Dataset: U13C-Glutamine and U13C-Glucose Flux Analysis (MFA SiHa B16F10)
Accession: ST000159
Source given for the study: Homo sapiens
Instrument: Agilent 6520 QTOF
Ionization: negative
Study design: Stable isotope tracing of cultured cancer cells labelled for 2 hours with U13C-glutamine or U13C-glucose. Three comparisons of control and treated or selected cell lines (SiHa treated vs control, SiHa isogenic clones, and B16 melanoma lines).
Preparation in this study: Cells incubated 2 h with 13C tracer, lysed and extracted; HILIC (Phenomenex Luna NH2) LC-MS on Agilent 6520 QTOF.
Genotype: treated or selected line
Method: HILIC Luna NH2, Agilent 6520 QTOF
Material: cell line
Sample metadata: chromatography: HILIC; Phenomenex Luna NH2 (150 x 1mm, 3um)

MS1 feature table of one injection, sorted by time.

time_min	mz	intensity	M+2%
10.84	233.045	1.7e3	-
10.84	227.202	1.5e3	-
10.84	233.924	1.3e3	-
10.86	310.904	1.2e3	-
10.87	331.266	1.3e3	-
10.89	292.891	2.5e3	-
10.89	274.055	1.8e3	-
10.89	275.105	1.7e3	-
10.89	310.901	1.4e3	-
10.89	253.021	1.4e3	-
10.89	331.109	1.4e3	-
10.91	155.947	2.1e3	-
10.91	98.952	1.3e3	-
10.91	339.040	1.2e3	-
10.92	134.972	1.3e3	-
10.94	235.179	1.1e3	-
10.96	156.951	2.3e3	-
10.96	176.929	1.6e3	-
10.97	254.906	1.9e3	-
10.99	294.900	1.9e3	-
10.99	314.873	1.5e3	-
10.99	138.942	1.1e3	-
11.02	228.932	1.4e3	-
11.02	122.968	1.2e3	-
11.06	291.099	1.2e3	-
11.06	352.859	1.1e3	-
11.09	258.049	1.4e3	-
11.09	270.939	1.2e3	-
11.09	258.926	1.2e3	-
11.09	255.959	1.0e3	-
11.11	152.938	1.3e3	-
11.12	257.046	2.7e3	-
11.12	436.865	1.5e3	-
11.12	272.111	1.4e3	-
11.14	358.890	2.5e3	-
11.14	236.065	1.5e3	-
11.14	280.134	1.2e3	-
11.19	178.983	1.4e3	-
11.19	196.072	1.1e3	-
11.21	263.011	3.3e3	-
